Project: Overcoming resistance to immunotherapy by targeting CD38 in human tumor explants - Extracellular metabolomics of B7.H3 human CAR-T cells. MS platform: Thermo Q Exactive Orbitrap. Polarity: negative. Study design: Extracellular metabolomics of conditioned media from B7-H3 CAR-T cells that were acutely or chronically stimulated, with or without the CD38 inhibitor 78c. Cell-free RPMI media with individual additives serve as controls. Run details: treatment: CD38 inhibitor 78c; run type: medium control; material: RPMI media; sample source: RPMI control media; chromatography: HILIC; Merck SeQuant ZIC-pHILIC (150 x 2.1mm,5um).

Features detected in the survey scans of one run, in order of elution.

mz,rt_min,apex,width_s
680.716,18.12,3.6e5,8
272.900,18.12,3.5e5,14
615.724,18.12,3.3e5,12
612.720,18.12,3.2e5,10
158.950,18.12,2.5e5,20
379.833,18.13,8.4e5,10
441.801,18.13,6.5e5,8
904.597,18.13,5.1e5,10
716.686,18.13,4.8e5,10
638.737,18.13,3.8e5,10
388.851,18.13,3.7e5,12
343.828,18.13,3.6e5,16
202.940,18.13,3.4e5,20
688.702,18.13,2.7e5,7
534.769,18.13,2.7e5,10
574.749,18.13,2.6e5,5
504.755,18.15,2.4e6,13
676.694,18.15,1.5e6,10
610.722,18.15,1.2e6,12
140.939,18.15,1.1e6,20
344.862,18.15,7.4e5,15
548.745,18.15,7.1e5,13
798.632,18.15,5.6e5,13
426.807,18.15,5.6e5,12
501.771,18.15,5.1e5,9
238.897,18.15,4.4e5,17
654.711,18.15,4.0e5,9
635.720,18.15,3.8e5,10
721.689,18.15,3.7e5,8
749.674,18.15,3.5e5,5
784.657,18.15,3.3e5,7
117.963,18.15,3.1e5,21
204.923,18.15,2.7e5,9
616.724,18.15,2.6e5,10
624.710,18.15,2.5e5,7
570.728,18.17,2.1e6,13
506.753,18.17,5.7e5,13
626.695,18.17,5.0e5,13
282.887,18.17,3.8e5,17
387.820,18.17,3.8e5,9
670.684,18.17,3.7e5,8
456.776,18.17,3.1e5,12
509.757,18.17,3.0e5,10
708.642,18.17,2.8e5,17
732.660,18.17,2.7e5,13
304.869,18.19,1.6e6,16
320.843,18.19,1.3e6,14
161.957,18.19,1.1e6,17
586.701,18.19,9.8e5,14
216.915,18.19,7.4e5,19
692.668,18.19,6.8e5,12
814.606,18.19,3.9e5,13
360.835,18.19,3.8e5,13
522.727,18.19,3.6e5,14
588.700,18.19,3.4e5,13
920.570,18.19,3.2e5,13
643.707,18.19,2.9e5,6
631.697,18.19,2.8e5,7
830.580,18.19,2.7e5,14
282.902,18.19,2.5e5,20
72.969,18.21,2.7e6,21
358.799,18.21,2.6e6,14
344.823,18.21,2.0e6,15
118.957,18.21,1.8e6,16
154.915,18.21,1.6e6,17
480.737,18.21,1.2e6,13
141.973,18.21,7.4e5,21
520.729,18.21,7.3e5,13
119.001,18.21,6.8e5,20
196.906,18.21,5.3e5,17
442.781,18.21,5.2e5,10
482.735,18.21,4.4e5,13
564.720,18.21,4.2e5,14
602.675,18.21,3.3e5,14
628.694,18.21,2.7e5,8
238.859,18.23,1.5e6,16
292.827,18.23,1.2e6,14
360.797,18.23,7.8e5,14
336.817,18.23,4.6e5,15
294.825,18.23,3.5e5,14
420.799,18.23,2.7e5,14
322.841,18.23,2.6e5,16
200.903,18.25,6.3e5,14
97.984,18.25,4.7e5,23
260.905,18.25,3.4e5,13
404.825,18.25,3.2e5,16
177.931,18.25,3.0e5,17
414.765,18.31,5.7e5,16
374.773,18.31,3.3e5,15
496.710,18.31,2.6e5,14
400.867,18.37,2.8e5,7
118.957,18.39,1.2e6,11
101.024,18.43,1.3e6,19
80.012,18.43,1.0e6,12
94.993,18.43,6.8e5,23
96.969,18.50,4.1e5,56
156.908,18.52,4.4e5,48
96.977,18.60,4.8e5,115
101.024,18.70,1.1e6,10
96.009,18.93,2.5e5,5
101.024,18.97,1.2e6,16
128.035,19.05,1.1e6,10
94.993,19.05,9.8e5,37
228.931,19.15,2.5e6,10
334.896,19.15,1.4e6,5
400.868,19.15,1.4e6,5
268.924,19.15,1.1e6,5
294.903,19.15,7.5e5,10
95.980,19.15,6.6e5,34
440.860,19.15,5.3e5,5
96.977,19.15,5.0e5,26
347.885,19.15,4.7e5,5
367.882,19.15,3.8e5,7
612.798,19.15,3.0e5,7
506.831,19.15,3.0e5,5
116.928,19.25,1.2e6,11
128.035,19.25,1.1e6,6
83.025,19.43,9.5e5,5
98.025,19.43,8.2e5,5
113.035,19.43,4.6e5,5
111.020,19.43,4.2e5,5
109.040,19.43,4.1e5,5
99.020,19.43,4.0e5,5
96.009,19.43,4.0e5,5
86.025,19.43,3.7e5,5
100.004,19.43,3.6e5,5
125.035,19.43,3.5e5,5
114.019,19.43,3.1e5,5
74.025,19.43,2.7e5,5
95.025,19.43,2.7e5,5
96.969,19.53,4.1e5,38
95.980,19.69,6.3e5,11
128.035,19.73,1.2e6,36
116.928,19.85,1.2e6,36
94.993,19.89,1.3e6,7
400.868,19.91,3.2e5,6
